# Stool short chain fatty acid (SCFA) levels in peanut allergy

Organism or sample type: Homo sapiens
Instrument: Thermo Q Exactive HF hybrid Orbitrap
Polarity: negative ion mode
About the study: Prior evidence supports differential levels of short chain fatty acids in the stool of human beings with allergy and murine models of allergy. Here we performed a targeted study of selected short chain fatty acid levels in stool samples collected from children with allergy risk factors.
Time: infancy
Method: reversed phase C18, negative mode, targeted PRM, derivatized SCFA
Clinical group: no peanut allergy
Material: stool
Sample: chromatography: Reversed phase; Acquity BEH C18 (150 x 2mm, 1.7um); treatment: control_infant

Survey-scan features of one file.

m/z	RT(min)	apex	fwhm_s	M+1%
207.877	4.13	2.0e4	6	-
299.991	4.13	2.0e4	5	-
230.909	4.13	1.8e4	15	-
320.864	4.13	1.8e4	14	-
299.828	4.13	1.7e4	15	-
357.857	4.13	1.6e4	12	-
208.824	4.13	1.2e4	12	-
291.875	4.13	1.1e4	27	-
161.925	4.13	9.2e3	21	-
390.875	4.13	7.9e3	7	-
285.000	4.13	7.5e3	4	-
297.846	4.13	6.9e3	2	-
322.887	4.13	2.2e4	14	-
255.858	4.13	2.0e4	49	-
161.849	4.13	1.8e4	59	-
161.913	4.13	1.3e4	20	-
194.056	4.13	7.5e3	4	-
320.904	4.13	7.4e3	2	-
216.871	4.14	1.7e4	45	-
243.926	4.14	1.5e4	22	-
387.834	4.14	1.4e4	23	-
273.923	4.14	1.0e4	5	-
264.889	4.14	9.1e3	17	-
240.870	4.14	8.7e3	2	-
253.827	4.14	8.3e3	18	-
211.908	4.14	8.3e3	2	-
355.862	4.14	3.0e4	25	-
211.918	4.14	1.5e4	13	-
178.815	4.14	1.3e4	2	-
445.832	4.14	1.1e4	12	-
243.947	4.14	9.1e3	5	-
381.787	4.14	7.8e3	2	-
233.856	4.14	2.1e4	18	-
325.901	4.14	2.0e4	36	-
195.924	4.14	1.5e4	13	-
272.921	4.14	1.4e4	39	-
186.914	4.14	1.1e4	39	-
223.902	4.15	3.1e4	5	-
236.887	4.15	1.7e4	10	-
229.987	4.15	1.3e4	5	-
214.859	4.15	1.2e4	10	-
301.805	4.15	1.2e4	11	-
308.890	4.15	1.1e4	16	-
157.930	4.15	9.1e3	27	-
156.865	4.15	8.0e3	3	-
259.934	4.15	7.6e3	4	-
212.979	4.15	6.8e3	3	-
377.122	4.15	2.3e4	4	-
242.874	4.15	1.3e4	21	-
239.887	4.15	1.1e4	36	-
333.898	4.15	1.1e4	9	-
375.862	4.15	9.8e3	3	-
181.931	4.15	8.5e3	19	-
355.894	4.15	8.4e3	15	-
265.886	4.16	2.5e4	16	-
236.878	4.16	2.2e4	18	-
307.891	4.16	1.9e4	24	-
223.848	4.16	1.7e4	18	-
379.839	4.16	9.6e3	18	-
259.909	4.16	7.9e3	2	-
213.104	4.16	7.6e3	3	-
259.856	4.16	3.2e4	38	-
314.851	4.16	2.2e4	26	-
324.882	4.16	1.1e4	18	-
307.916	4.16	1.0e4	6	-
242.887	4.16	1.0e4	7	-
213.887	4.17	1.7e4	26	-
317.945	4.17	1.6e4	33	-
217.883	4.17	1.5e4	37	-
306.859	4.17	1.1e4	19	-
218.866	4.17	1.1e4	41	-
268.868	4.17	1.0e4	10	-
187.894	4.17	9.3e3	61	-
325.844	4.17	7.1e3	4	-
223.902	4.17	3.2e4	1	-
198.885	4.17	2.3e4	19	-
181.838	4.17	1.1e4	40	-
156.915	4.17	1.1e4	24	-
237.907	4.17	1.1e4	29	-
266.873	4.17	9.4e3	14	-
150.915	4.17	7.3e3	2	-
192.881	4.17	6.9e3	2	-
156.924	4.17	6.4e3	2	-
267.010	4.18	7.0e3	3	-
353.856	4.18	1.1e4	5	-
488.829	4.18	1.9e4	52	-
259.897	4.18	1.3e4	34	-
367.907	4.18	9.5e3	3	-
272.925	4.18	8.7e3	53	-
209.929	4.18	8.5e3	4	-
258.857	4.18	8.1e3	6	-
343.906	4.19	2.1e4	36	-
261.920	4.19	1.1e4	18	-
240.903	4.19	9.7e3	44	-
196.940	4.19	9.1e3	2	-
224.921	4.19	2.6e4	36	-
229.901	4.19	8.2e3	6	-
210.834	4.19	8.0e3	2	-
492.806	4.19	7.2e3	2	-
309.870	4.20	2.9e4	64	-
283.947	4.20	2.2e4	55	-
267.887	4.20	1.2e4	42	-
196.946	4.20	1.0e4	3	-
225.846	4.20	9.6e3	9	-
286.841	4.20	8.2e3	2	-
336.891	4.20	7.2e3	3	-
286.908	4.20	3.2e4	78	-
159.938	4.20	1.2e4	27	-
248.919	4.20	7.7e3	7	-
312.909	4.20	7.6e3	2	-
383.857	4.20	7.3e3	4	-
207.984	4.21	2.0e4	12	-
359.871	4.21	1.1e4	32	-
323.111	4.21	1.1e4	4	-
227.901	4.21	1.0e4	11	-
379.821	4.21	1.8e4	20	-
163.039	4.21	8.0e3	16	-
194.855	4.22	1.2e4	62	-
228.994	4.22	9.1e3	5	-
311.875	4.22	9.0e3	15	-
327.844	4.22	8.0e3	5	-
276.922	4.22	7.6e3	1	-
173.081	4.22	6.9e3	3	-
308.875	4.22	6.6e3	4	-
192.976	4.22	6.1e3	3	-
253.819	4.22	1.3e4	14	-
183.912	4.22	1.1e4	14	-
175.941	4.22	9.7e3	43	-
289.937	4.22	7.2e3	4	-
359.853	4.23	9.8e3	42	-
199.936	4.23	8.2e3	3	-
319.888	4.23	7.2e3	4	-
301.824	4.23	6.9e3	2	-
223.902	4.23	2.8e4	5	-
269.926	4.23	1.3e4	64	-
342.843	4.23	1.2e4	17	-
358.810	4.23	1.1e4	24	-
231.853	4.23	1.1e4	27	-
200.889	4.23	1.1e4	19	-
150.946	4.23	1.1e4	5	-
169.907	4.23	8.7e3	4	-
248.900	4.23	8.7e3	3	-
319.942	4.23	7.3e3	5	-
153.932	4.24	2.6e4	71	-
291.865	4.24	2.3e4	37	-
321.904	4.24	1.9e4	47	-
163.846	4.24	1.7e4	50	-
319.810	4.24	1.6e4	32	-
397.826	4.24	1.4e4	15	-
337.889	4.24	1.3e4	29	-
446.766	4.24	1.0e4	24	-
240.871	4.24	8.5e3	4	-
425.132	4.25	1.6e4	4	-
392.846	4.25	1.5e4	8	-
399.920	4.25	1.5e4	38	-
320.891	4.25	1.5e4	47	-
195.906	4.25	1.3e4	28	-
321.912	4.25	1.1e4	33	-
235.003	4.25	9.9e3	26	-
354.858	4.25	8.1e3	14	-
276.879	4.25	8.1e3	10	-
492.806	4.25	7.8e3	2	-
236.944	4.25	7.4e3	2	-
273.885	4.25	7.1e3	6	-
424.818	4.25	2.3e4	40	-
303.937	4.25	7.5e3	3	-
255.026	4.25	7.2e3	2	-
203.879	4.25	6.3e3	3	-
163.003	4.25	6.3e3	3	-
287.913	4.26	1.2e4	41	-
230.913	4.26	1.0e4	3	-
191.867	4.26	9.5e3	4	-
369.906	4.26	8.8e3	13	-
223.902	4.27	2.9e4	1	-
292.909	4.27	1.2e4	17	-
353.855	4.27	1.0e4	2	-
346.802	4.27	9.6e3	41	-
307.916	4.27	8.1e3	8	-
248.980	4.27	6.9e3	5	-
375.878	4.27	1.4e4	89	-
272.899	4.27	9.5e3	5	-
174.914	4.27	9.1e3	10	-
159.886	4.27	8.4e3	2	-
205.786	4.27	7.1e3	2	-
207.782	4.27	7.0e3	2	-
227.966	4.28	7.8e3	10	-
226.897	4.28	1.3e4	47	-
278.853	4.28	1.2e4	28	-
283.929	4.28	1.1e4	30	-
445.832	4.28	6.5e3	4	-
393.850	4.28	6.1e3	2	-
223.902	4.29	2.7e4	2	-
418.846	4.29	1.1e4	15	-
236.887	4.29	9.9e3	22	-
174.828	4.29	8.9e3	2	-
209.929	4.29	8.6e3	17	-
285.000	4.29	7.9e3	5	-
231.863	4.29	6.8e3	6	-
228.963	4.29	6.5e3	6	-
308.998	4.29	9.8e3	8	-
190.921	4.29	7.9e3	5	-
199.936	4.29	7.1e3	2	-
353.856	4.30	1.4e4	8	-
255.951	4.30	8.3e3	4	-
242.887	4.30	7.6e3	4	-
298.940	4.30	7.4e3	11	-
171.027	4.30	6.1e3	1	-
198.903	4.30	6.0e3	3	-
254.917	4.30	7.7e3	8	-
255.026	4.30	7.6e3	2	-
172.870	4.30	7.4e3	6	-
228.994	4.30	7.3e3	10	-
266.851	4.30	6.5e3	3	-
291.884	4.30	1.6e4	34	-
287.089	4.30	6.5e3	2	-
255.882	4.30	6.5e3	3	-
235.962	4.30	6.1e3	2	-
369.861	4.31	9.1e3	9	-
276.922	4.31	7.4e3	12	-
215.904	4.31	6.1e3	3	-
287.906	4.31	2.4e4	78	-
383.857	4.31	7.7e3	3	-
269.982	4.31	7.4e3	23	-
240.871	4.31	7.3e3	6	-
177.940	4.31	7.0e3	8	-
283.954	4.32	1.2e4	47	-
179.892	4.32	9.7e3	25	-
248.919	4.32	7.5e3	1	-
198.894	4.32	7.4e3	2	-
265.951	4.32	6.5e3	3	-
229.901	4.32	5.7e3	2	-
223.902	4.32	3.2e4	5	-
309.879	4.32	1.9e4	51	-
208.824	4.32	7.7e3	4	-
227.901	4.33	8.8e3	47	-
375.862	4.33	8.4e3	7	-
207.890	4.33	6.4e3	6	-
344.822	4.33	1.2e4	42	-
308.890	4.33	8.1e3	4	-
180.861	4.33	6.3e3	4	-
342.855	4.34	6.0e3	4	-
196.940	4.34	1.0e4	84	-
162.933	4.34	9.6e3	4	-
289.937	4.34	6.6e3	6	-
353.857	4.34	1.4e4	4	-
206.843	4.34	1.3e4	40	-
219.008	4.34	6.3e3	2	-
301.805	4.35	8.0e3	4	-
372.904	4.35	7.7e3	3	-
228.897	4.35	7.0e3	4	-
327.844	4.35	6.6e3	1	-
230.913	4.35	6.4e3	3	-
214.048	4.35	7.3e3	11	-
277.937	4.35	7.0e3	3	-
281.089	4.36	1.2e4	5	-
177.865	4.36	1.1e4	52	-
345.864	4.36	1.0e4	31	-
255.918	4.36	7.1e3	5	-
274.919	4.36	6.1e3	2	-
382.838	4.36	6.1e3	3	-
236.999	4.36	5.8e3	2	-
282.954	4.37	2.9e4	73	-
276.879	4.37	7.4e3	8	-
243.878	4.37	6.6e3	7	-
156.924	4.37	6.1e3	4	-
238.870	4.37	5.9e3	4	-
306.084	4.37	1.6e4	7	-
248.980	4.37	7.0e3	4	-
200.933	4.37	6.9e3	7	-
185.081	4.37	6.6e3	5	-
266.873	4.37	5.7e3	4	-
301.934	4.38	1.2e4	38	-
253.827	4.38	7.4e3	8	-
197.075	4.38	6.4e3	4	-
236.944	4.38	6.1e3	4	-
232.915	4.38	2.5e4	21	-
174.828	4.38	7.8e3	6	-
264.889	4.38	6.9e3	2	-
163.022	4.38	5.9e3	2	-
185.006	4.39	8.4e3	19	-
334.881	4.39	8.4e3	3	-
221.004	4.39	7.0e3	8	-
336.891	4.39	6.5e3	8	-
281.914	4.39	6.3e3	7	-
175.968	4.39	6.0e3	4	-
191.867	4.39	8.2e3	12	-
207.783	4.39	7.0e3	4	-
367.906	4.39	6.2e3	2	-
266.924	4.39	6.1e3	4	-
223.902	4.40	3.1e4	2	-
207.878	4.40	1.8e4	6	-
320.904	4.40	9.0e3	63	-
322.116	4.40	8.8e3	1	-
174.914	4.40	8.6e3	6	-
355.894	4.40	8.1e3	12	-
205.787	4.40	7.2e3	4	-
492.806	4.40	6.7e3	9	-
173.996	4.40	6.7e3	6	-
206.988	4.40	6.5e3	7	-
285.171	4.40	3.1e4	3	-
353.857	4.40	1.2e4	7	-
331.176	4.40	9.8e3	3	-
261.880	4.40	8.5e3	8	-
366.870	4.40	8.4e3	12	-
199.850	4.40	7.9e3	3	-
227.967	4.40	7.2e3	8	-
308.890	4.41	9.7e3	26	-
273.017	4.41	8.7e3	19	-
159.065	4.41	8.6e3	75	-
445.831	4.41	6.7e3	4	-
202.928	4.41	1.4e4	41	-
298.940	4.41	1.0e4	3	-
222.983	4.41	6.7e3	6	-
155.873	4.41	6.3e3	5	-
207.984	4.42	1.8e4	10	-
420.859	4.42	1.6e4	40	-
308.998	4.42	8.2e3	10	-
240.870	4.42	7.7e3	11	-
171.027	4.42	6.4e3	3	-
172.867	4.43	7.4e3	15	-
351.901	4.43	6.2e3	2	-
382.838	4.43	5.8e3	3	-
223.902	4.43	3.0e4	7	-
202.997	4.43	7.2e3	14	-
168.989	4.43	5.7e3	3	-
211.914	4.43	5.6e3	4	-
191.019	4.44	9.1e3	24	-
174.863	4.44	8.8e3	11	-
256.822	4.44	7.3e3	6	-
277.937	4.44	6.8e3	8	-
266.873	4.44	6.8e3	3	-
187.097	4.44	6.7e3	2	-
229.901	4.44	6.3e3	5	-
356.110	4.44	6.1e3	1	-
346.081	4.45	8.4e3	3	-
264.889	4.45	8.2e3	10	-
231.863	4.45	7.4e3	8	-
174.828	4.45	7.8e3	4	-
197.043	4.45	7.3e3	6	-
333.929	4.45	6.9e3	10	-
295.882	4.45	1.1e4	59	-
259.882	4.45	1.1e4	31	-
255.951	4.45	7.2e3	9	-
164.046	4.45	6.5e3	3	-
236.999	4.45	6.1e3	3	-
237.925	4.46	1.9e4	71	-
286.912	4.46	1.5e4	72	-
324.882	4.46	8.0e3	4	-
194.905	4.46	7.9e3	4	-
255.918	4.46	6.5e3	3	-
228.994	4.46	6.3e3	11	-
342.843	4.46	8.1e3	13	-
293.885	4.47	2.9e4	97	-
207.878	4.47	1.7e4	3	-
339.095	4.47	1.1e4	4	-
295.105	4.47	8.0e3	3	-
293.089	4.47	1.2e4	4	-
351.901	4.47	8.9e3	4	-
188.951	4.47	6.1e3	3	-
354.858	4.47	6.1e3	2	-
339.908	4.48	2.3e4	89	-
341.906	4.48	9.4e3	48	-
301.805	4.48	7.6e3	3	-
191.931	4.48	6.6e3	1	-
203.879	4.48	6.5e3	1	-
254.892	4.48	6.2e3	2	-
320.100	4.48	3.0e4	4	16
199.850	4.48	7.6e3	2	-
334.881	4.48	7.5e3	17	-
323.901	4.48	7.5e3	22	-
221.004	4.48	7.4e3	12	-
210.834	4.48	7.0e3	14	-
266.851	4.48	5.7e3	10	-
291.007	4.49	9.3e3	25	-
197.940	4.49	8.8e3	36	-
174.828	4.49	6.8e3	3	-
172.831	4.49	9.3e3	46	-
276.992	4.49	8.1e3	2	-
207.890	4.49	7.3e3	19	-
313.014	4.49	6.8e3	3	-
247.962	4.49	5.6e3	3	-
200.933	4.49	7.5e3	2	-
379.839	4.49	6.8e3	2	-
289.024	4.50	1.4e4	3	-
311.875	4.50	5.8e3	5	-
316.849	4.50	1.2e4	27	-
194.905	4.50	6.5e3	2	-
200.919	4.50	6.5e3	7	-
155.931	4.51	1.2e4	55	-
353.856	4.51	1.1e4	4	-
363.869	4.51	7.9e3	2	-
225.007	4.51	7.6e3	3	-
173.081	4.51	7.2e3	5	-
246.936	4.51	6.7e3	3	-
259.909	4.51	6.0e3	3	-
302.066	4.51	1.2e4	4	-
418.846	4.51	9.7e3	31	-
217.013	4.51	8.3e3	3	-
220.849	4.51	7.9e3	13	-
288.937	4.51	6.6e3	2	-
